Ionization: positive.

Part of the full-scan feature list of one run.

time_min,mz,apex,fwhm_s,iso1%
0.25,186.970,2.3e2,5,-
0.37,186.970,2.2e2,4,-
0.43,182.964,1.2e2,37,-
0.52,186.971,2.5e2,6,-
0.58,139.987,1.3e2,8,-
0.66,186.974,2.1e2,3,-
0.71,183.961,2.6e2,4,-
0.71,225.986,2.3e2,5,-
0.71,432.852,1.7e2,4,25
0.72,110.000,1.0e3,4,-
0.72,182.958,6.7e2,5,-
0.72,398.898,2.4e2,4,43
0.72,312.916,2.2e2,5,36
0.72,414.875,2.1e2,4,42
0.72,151.036,1.8e2,5,-
0.72,200.972,1.7e2,6,-
0.72,110.262,1.7e2,3,-
0.72,686.804,1.6e2,4,64
0.72,114.989,1.4e2,5,-
0.72,528.855,1.3e2,3,49
0.72,110.316,1.3e2,4,-
0.72,201.973,1.1e2,4,-
0.72,218.909,1.1e2,5,-
0.73,198.931,1.4e3,3,-
0.73,458.847,1.2e3,4,22
0.73,125.982,7.9e2,5,-
0.73,474.825,7.0e2,4,14
0.73,328.891,6.3e2,5,20
0.73,442.870,6.2e2,4,39
0.73,223.985,6.1e2,5,-
0.73,588.806,5.5e2,4,35
0.73,572.828,5.4e2,4,43
0.73,111.010,4.7e2,5,-
0.73,112.005,4.4e2,5,8
0.73,199.939,3.8e2,5,-
0.73,556.851,2.9e2,4,43
0.73,184.959,2.8e2,5,19
0.73,239.964,2.4e2,4,22
0.73,224.987,2.3e2,4,-
0.73,604.785,2.2e2,4,-
